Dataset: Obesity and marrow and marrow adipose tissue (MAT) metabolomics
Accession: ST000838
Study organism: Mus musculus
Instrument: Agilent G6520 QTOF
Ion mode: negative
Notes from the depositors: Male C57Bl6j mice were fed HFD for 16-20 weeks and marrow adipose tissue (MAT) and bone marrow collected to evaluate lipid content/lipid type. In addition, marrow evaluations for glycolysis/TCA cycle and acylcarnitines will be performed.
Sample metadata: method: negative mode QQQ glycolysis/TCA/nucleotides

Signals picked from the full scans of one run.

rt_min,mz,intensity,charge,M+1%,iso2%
2.01,433.241,5.5e3,1,25,-
2.03,85.031,6.5e3,-,-,-
2.03,143.037,5.7e3,-,-,-
2.04,566.353,8.8e3,1,39,-
2.09,578.347,2.9e4,1,32,-
2.09,113.026,2.3e4,-,-,-
2.09,112.053,1.8e4,-,-,-
2.09,602.348,9.3e3,1,41,-
2.11,223.084,1.7e4,1,12,-
2.11,150.058,5.8e3,-,-,-
2.14,367.111,7.6e3,1,11,-
2.19,395.168,5.8e3,1,23,-
2.21,179.058,9.6e3,1,9,-
2.21,399.180,7.6e3,-,-,-
2.23,293.058,5.9e3,-,-,-
2.24,215.035,1.5e6,1,7,34
2.24,281.047,1.9e4,1,13,18
2.26,279.041,4.5e4,1,10,-
2.26,397.181,2.1e4,1,26,-
2.26,134.896,1.6e4,-,-,-
2.26,116.930,1.3e4,-,-,-
2.26,243.065,9.2e3,-,-,-
2.26,201.037,8.2e3,1,10,-
2.26,585.347,6.3e3,1,39,-
2.26,136.893,6.2e3,1,10,-
2.26,623.322,5.2e3,1,30,17
2.28,248.975,2.1e4,-,-,-
2.29,199.039,2.4e4,-,-,-
2.29,621.323,1.0e4,-,-,-
2.33,530.306,2.7e5,1,26,35
2.33,558.334,8.3e4,1,28,29
2.33,820.567,4.0e4,1,48,42
2.33,796.551,1.6e4,1,38,49
2.33,264.164,4.9e3,-,-,-
2.34,737.538,3.0e4,-,-,-
2.34,734.530,8.8e3,-,-,-
2.34,756.548,6.7e3,1,47,98
2.34,508.345,5.9e3,-,-,-
2.34,506.329,5.6e3,-,-,-
2.36,750.549,5.0e5,1,45,19
2.36,748.534,4.3e5,1,46,-
2.36,722.518,4.0e5,1,45,-
2.36,766.544,3.1e5,1,46,19
2.36,746.519,1.9e5,1,47,-
2.36,764.529,1.6e5,1,45,-
2.36,762.517,1.5e5,1,47,-
2.36,742.544,1.5e5,1,45,22
2.36,724.532,1.5e5,1,37,-
2.36,774.549,1.2e5,1,47,-
2.36,726.548,1.1e5,1,41,26
2.36,740.528,8.8e4,1,40,-
2.36,790.545,8.6e4,1,48,-
2.36,698.518,7.7e4,1,43,-
2.36,714.514,7.5e4,1,45,-
2.36,776.561,7.0e4,1,44,52
2.36,772.534,6.7e4,1,50,-
2.36,736.530,3.8e4,-,-,-
2.36,700.532,3.3e4,1,37,23
2.36,716.527,3.2e4,1,43,14
2.36,409.239,2.8e4,1,22,5
2.36,782.541,2.7e4,1,47,29
2.36,788.532,2.7e4,-,-,-
2.36,761.582,2.3e4,-,-,-
2.36,720.502,2.1e4,1,52,-
2.36,566.352,1.8e4,1,36,-
2.36,780.544,1.7e4,1,53,-
2.36,806.548,1.3e4,1,51,90
2.36,760.535,1.2e4,-,-,-
2.36,435.255,1.1e4,1,30,-
2.36,712.522,9.1e3,1,43,-
2.36,433.240,8.9e3,1,23,-
2.36,437.271,8.1e3,1,24,-
2.36,504.311,7.6e3,1,34,-
2.36,804.564,6.7e3,1,49,-
2.36,568.364,6.5e3,-,-,-
2.36,494.329,6.1e3,-,-,-
2.36,150.057,5.8e3,-,-,-
2.36,590.348,5.7e3,1,39,-
2.36,755.545,5.7e3,-,-,-
2.38,509.336,1.6e4,1,35,-
2.38,498.934,1.3e4,-,-,-
2.38,495.321,1.2e4,1,30,10
2.38,616.475,4.8e3,1,47,20
2.39,659.518,6.0e3,1,45,-
2.42,398.940,4.8e3,-,-,-
2.44,489.281,9.0e3,-,-,-
2.47,473.287,9.1e3,1,32,-
2.49,421.230,1.1e5,1,22,8
2.49,493.339,1.7e4,1,37,15
2.49,507.353,7.6e3,1,41,-
2.51,465.309,2.9e5,1,30,10
2.51,464.318,3.1e4,-,-,-
2.51,505.339,9.2e3,1,48,-
2.51,491.324,5.2e3,-,-,-
2.52,480.314,1.1e5,1,25,5
2.52,112.053,2.1e4,-,-,-
2.52,526.296,1.8e4,1,28,-
2.52,462.303,1.7e4,1,37,-
2.52,528.312,5.6e3,1,35,-
2.52,307.197,5.5e3,1,24,-
2.52,538.267,4.9e3,1,30,-
2.54,524.282,5.1e4,1,30,-
2.54,778.521,1.4e4,1,45,26
2.54,558.242,5.0e3,1,28,49
2.56,500.282,1.2e5,1,27,13
2.56,478.297,9.6e4,-,-,-
2.56,436.287,3.4e4,1,25,-
2.56,293.182,1.8e4,1,15,-
2.56,281.044,6.5e3,1,15,24
2.57,476.282,1.5e5,1,26,-
2.57,452.282,8.4e4,1,24,5
2.57,279.041,1.6e4,1,15,-
2.57,395.392,1.1e4,1,31,-
2.57,438.302,7.1e3,-,-,-
2.57,498.267,6.3e3,-,-,-
2.57,611.528,6.1e3,1,37,-
2.57,536.251,5.5e3,1,27,-
2.57,309.178,5.3e3,-,-,-
2.59,794.516,1.8e4,1,45,24
2.59,393.376,9.2e3,1,26,-
2.59,366.904,7.7e3,-,-,-
2.59,368.901,7.4e3,1,15,40
2.59,534.241,6.7e3,1,24,-
2.59,279.165,5.8e3,1,19,-
2.59,439.382,5.6e3,1,35,-
2.59,474.267,5.1e3,1,33,-
2.61,339.203,2.2e4,1,22,-
2.61,367.361,2.1e4,1,25,-
2.61,367.109,1.7e4,1,13,-
2.61,381.375,1.2e4,1,32,-
2.61,437.366,5.6e3,-,-,-
2.62,265.151,3.3e4,1,15,-
2.62,391.361,7.4e3,1,28,-
2.62,379.360,5.1e3,1,30,-
2.64,325.187,1.6e5,1,20,7
2.64,365.346,1.6e4,1,29,-
2.64,355.292,4.8e3,-,-,-
2.66,353.345,1.7e4,1,28,-
2.66,339.330,1.7e4,1,26,-
2.67,311.172,1.3e5,1,20,6
2.67,555.465,9.6e3,1,37,10
2.67,59.015,7.0e3,-,-,-
2.69,223.085,1.5e4,1,12,-
2.69,909.555,6.1e3,1,63,-
2.69,911.571,5.6e3,1,58,-
2.69,363.330,4.6e3,1,25,-
2.71,885.556,2.4e5,1,49,24
2.71,423.387,7.0e3,1,33,-
2.71,351.329,5.6e3,1,26,-
2.72,411.387,1.5e4,1,28,-
2.72,337.314,1.2e4,1,29,-
2.72,421.371,7.2e3,1,31,-
2.72,359.298,5.1e3,1,29,-
2.74,311.298,4.3e4,1,24,4
2.74,297.156,4.1e4,1,17,7
2.74,883.540,1.7e4,1,46,-
2.76,409.371,9.2e3,1,34,-
2.76,357.284,5.2e3,1,38,-
2.77,309.283,9.4e4,1,22,-
2.77,861.556,9.1e4,1,47,-
2.77,859.538,2.7e4,1,44,-
2.77,297.279,1.5e4,1,22,-
2.77,299.262,1.1e4,1,23,-
2.77,441.398,8.4e3,1,33,-
2.79,331.267,6.9e4,1,25,-
2.79,857.525,3.9e4,1,49,-
2.79,163.063,1.8e4,-,-,-
2.79,333.281,7.9e3,1,23,-
2.81,327.237,2.3e5,1,23,-
2.81,329.252,1.2e5,1,23,-
2.81,447.337,1.0e4,1,29,-
2.81,244.911,9.4e3,1,11,92
2.81,363.217,5.9e3,-,-,-
2.82,229.057,2.7e4,1,12,-
2.84,283.267,2.8e6,1,20,2
2.84,307.267,8.7e4,1,24,-
2.84,833.525,5.5e4,1,48,-
2.84,835.539,4.5e4,1,42,15
2.84,295.267,2.4e4,1,24,-
2.84,463.331,1.2e4,1,27,-
2.84,901.551,1.1e4,1,55,27
2.84,427.220,7.9e3,1,35,-
2.84,507.303,7.6e3,1,41,-
2.84,243.067,7.4e3,-,-,-
2.84,379.254,5.2e3,1,30,18
2.86,395.194,3.0e4,1,27,-
2.87,305.251,1.9e5,1,20,-
2.87,445.322,2.8e4,1,26,-
2.87,807.509,1.1e4,1,47,-
2.87,240.916,8.9e3,-,-,-
2.87,242.913,7.2e3,-,-,-
2.89,303.237,9.5e5,1,23,-
2.89,809.522,5.8e3,1,44,-
2.91,281.252,7.9e6,1,22,-
2.91,269.252,1.1e5,1,19,-
2.91,461.316,5.5e4,1,25,-
2.91,483.301,2.8e4,1,30,-
2.91,339.213,1.3e4,1,24,-
2.92,377.241,8.8e3,1,33,-
2.92,341.218,6.7e3,-,-,-
2.92,227.040,5.1e3,-,-,-
2.94,301.221,8.0e4,1,24,-
2.94,179.058,5.3e4,1,8,-
2.94,271.232,3.3e4,1,18,-
2.94,605.412,1.9e4,1,36,34
2.94,443.306,1.6e4,1,28,-
2.96,279.237,5.9e6,1,21,-
2.96,367.163,9.0e5,1,21,-
2.96,459.301,4.5e4,1,28,-
2.96,213.025,2.2e4,1,13,-
2.96,419.306,1.9e4,1,28,-
2.96,315.214,8.4e3,1,26,-
2.97,369.177,4.3e5,1,20,7
2.97,267.236,6.4e4,1,19,-
2.97,591.396,3.4e4,1,38,11
2.97,243.062,8.7e3,-,-,-
2.97,509.295,6.8e3,1,40,-
2.97,425.122,5.9e3,1,28,-
2.97,161.047,4.7e3,-,-,-
2.99,255.236,6.3e6,1,20,2
2.99,435.301,2.1e4,1,26,-
2.99,351.225,1.4e4,1,26,13
2.99,201.025,1.3e4,1,12,-
2.99,231.001,9.4e3,-,-,-
2.99,421.064,8.8e3,1,25,-
2.99,232.999,4.9e3,-,-,-
3.01,277.221,5.4e5,1,19,-
3.01,577.380,1.2e4,1,39,-
3.01,427.132,6.3e3,-,-,-
3.01,119.043,5.7e3,-,-,-
3.02,199.010,2.7e4,1,10,-
3.02,89.026,7.9e3,-,-,-
3.02,579.395,6.5e3,1,33,-
3.02,457.286,5.0e3,1,35,-
3.02,265.220,5.0e3,-,-,-
3.04,253.221,1.2e6,1,17,-
3.04,241.220,8.4e4,1,17,-
3.04,297.247,7.0e4,1,21,-
3.04,251.205,2.4e4,1,20,-
3.04,249.188,1.2e4,1,21,-
3.04,275.205,1.0e4,1,28,-
3.04,347.261,7.8e3,1,23,-
3.04,285.129,6.8e3,-,-,-
3.05,130.089,1.2e5,1,7,1
3.05,343.232,5.1e4,1,23,-
3.05,345.247,2.3e4,1,25,-
3.05,239.203,6.8e3,1,21,-
3.05,433.288,6.7e3,1,31,-
3.07,310.153,1.7e4,-,-,-
3.07,237.025,4.9e3,-,-,-
3.09,187.010,1.0e6,1,8,5
3.09,227.205,5.8e5,1,15,2
3.09,107.052,4.0e4,1,10,-
3.10,319.232,2.3e5,1,22,-
3.10,321.246,3.2e4,1,21,-
3.10,499.297,7.5e3,-,-,-
3.12,397.210,8.3e4,1,26,-
3.12,225.189,6.6e4,1,17,-
3.12,399.222,2.1e4,1,26,-
3.12,355.208,1.0e4,1,27,-
3.12,357.213,4.7e3,-,-,-
3.14,213.188,7.3e3,1,19,-
3.17,245.052,5.0e4,1,13,8
3.17,317.216,1.7e4,1,26,-
3.17,223.173,1.4e4,1,19,-
3.17,351.080,6.1e3,-,-,-
3.19,457.213,6.0e5,1,24,5
3.19,233.157,6.9e4,1,18,3
3.19,134.039,5.8e4,1,17,-
3.19,335.107,2.5e4,1,18,33
3.19,147.011,1.7e4,1,12,-
3.19,205.162,1.3e4,1,17,-
3.20,277.148,1.0e7,1,21,3
3.20,172.993,1.5e5,1,8,6
3.20,311.226,1.5e5,1,19,3
3.20,127.114,3.4e4,1,10,-
3.20,121.031,2.8e4,-,-,-
3.20,577.284,2.5e4,1,35,9
3.20,593.258,6.5e3,1,41,21
3.20,535.257,4.7e3,1,27,-
3.22,203.004,2.4e4,-,-,-
3.22,347.203,6.8e3,1,26,-
3.22,491.291,6.3e3,1,31,-
3.24,295.231,1.6e5,1,20,-
3.24,199.173,9.7e4,1,13,-
3.24,299.261,7.6e3,-,-,-
3.25,534.253,1.6e4,-,-,-
3.25,561.385,1.0e4,1,36,-
3.25,331.206,7.5e3,1,25,-
3.25,460.223,5.1e3,-,-,-
3.27,293.215,1.8e4,1,20,-
3.27,438.254,1.2e4,1,29,-
3.27,237.153,4.8e3,-,-,-
3.30,383.158,4.5e4,1,21,-
3.30,371.191,1.8e4,1,21,12
3.30,197.157,1.8e4,-,-,-
3.30,350.031,7.7e3,-,-,-
3.34,293.208,1.7e4,-,-,-
3.34,263.132,9.0e3,1,20,-
3.39,195.141,7.9e3,1,19,-
3.39,361.239,6.3e3,1,24,-
3.40,188.989,8.4e4,1,8,6
3.40,359.226,1.3e4,1,24,-
3.40,109.031,9.6e3,-,-,-
3.42,113.026,2.7e4,-,-,-
3.44,413.205,5.4e4,1,23,16
3.44,296.138,1.5e4,1,18,5
3.44,243.068,9.4e3,-,-,-
3.44,315.256,8.0e3,1,22,-
3.44,95.015,4.7e3,-,-,-
3.45,171.141,3.8e4,1,14,-
3.45,183.141,9.4e3,1,18,-
3.45,143.037,7.7e3,-,-,-
3.45,185.121,5.3e3,-,-,-
3.45,375.220,5.1e3,1,24,-
3.47,335.226,3.5e4,1,22,-
3.47,205.126,1.3e4,1,18,-
3.47,161.135,9.9e3,1,14,-
3.47,85.031,7.0e3,-,-,-
3.47,159.119,5.5e3,-,-,-
3.47,810.536,4.8e3,1,50,24
3.49,325.205,2.0e4,1,22,-
3.49,351.221,1.9e4,1,25,-
3.49,188.006,8.1e3,-,-,-
3.49,397.225,6.5e3,-,-,-
3.49,353.236,5.6e3,1,26,-
3.50,599.326,6.0e4,1,30,8
3.50,193.125,1.0e4,1,18,-
3.50,333.211,1.0e4,-,-,-
3.50,337.240,4.9e3,1,23,-
3.52,367.110,5.4e4,1,15,-
3.52,366.113,1.3e4,-,-,-
3.52,204.983,1.1e4,-,-,-
3.52,415.325,9.6e3,1,36,-
3.54,481.285,8.9e3,1,29,17
3.54,291.128,4.9e3,-,-,-
3.55,153.022,8.0e3,1,9,-
3.57,173.989,1.5e4,-,-,-
3.57,226.020,1.1e4,1,15,-
3.59,597.309,1.5e4,1,32,-
3.59,157.124,1.1e4,-,-,-
3.59,187.135,6.8e3,1,18,-
3.60,619.294,3.5e4,1,33,24
3.60,169.125,1.9e4,1,14,-
3.60,344.139,1.2e4,1,23,-
3.62,124.995,7.5e3,-,-,-
3.62,429.304,5.1e3,-,-,-
3.64,221.086,7.2e3,-,-,-
3.64,352.089,6.1e3,1,22,-
3.65,571.294,9.1e3,-,-,-
3.67,595.294,1.7e4,1,30,-
3.67,167.109,5.9e3,-,-,-
3.67,247.099,5.2e3,-,-,-
3.70,498.294,1.5e4,-,-,-
3.72,241.090,1.5e4,-,-,-
3.73,293.143,8.5e3,-,-,-
3.75,165.090,2.8e4,1,13,-
3.75,147.047,5.4e3,-,-,-
3.77,143.109,1.4e4,1,12,-
3.77,381.161,7.2e3,-,-,-
3.78,164.074,1.0e5,-,-,-
3.80,129.057,6.6e4,-,-,-
3.80,329.237,4.0e4,-,-,-
3.80,383.153,5.9e3,1,23,-
3.82,146.084,1.3e4,-,-,-
3.82,365.211,9.4e3,-,-,-
3.85,212.005,1.3e5,1,10,5
3.85,116.073,1.3e5,-,-,-
3.85,230.015,3.4e4,1,12,9
3.85,449.258,2.1e4,-,-,-
3.85,385.174,1.3e4,-,-,-
3.85,330.240,8.1e3,-,-,-
3.87,207.069,2.3e4,1,14,-
3.87,387.189,8.2e3,-,-,-
3.92,203.085,1.3e5,1,13,1
3.93,450.262,6.4e3,-,-,-
3.93,261.046,5.7e3,1,20,38
3.95,117.076,8.4e3,-,-,-
3.95,196.077,6.6e3,-,-,-
3.98,148.045,1.2e4,-,-,-
4.00,115.051,1.0e4,-,-,-
4.00,519.229,8.5e3,1,33,13
4.00,175.045,8.2e3,-,-,-
4.02,499.299,6.7e3,1,30,16
4.03,367.214,9.8e3,1,25,-
4.10,209.084,6.7e3,1,13,-
4.15,137.026,2.5e4,1,10,-
4.15,369.230,6.8e3,-,-,-
4.15,377.090,6.5e3,1,20,-
4.17,114.057,9.1e4,-,-,-
4.17,158.063,8.2e3,-,-,-
4.17,343.215,6.7e3,-,-,-
4.17,520.285,5.3e3,-,-,-
4.18,197.070,6.0e3,-,-,-
4.20,292.075,3.2e4,-,-,-
4.23,242.083,2.5e4,1,10,2
4.25,316.120,8.3e3,-,-,-
4.27,520.292,6.3e3,1,39,-
4.31,294.065,2.1e4,1,16,-
4.33,448.310,7.5e4,1,32,6
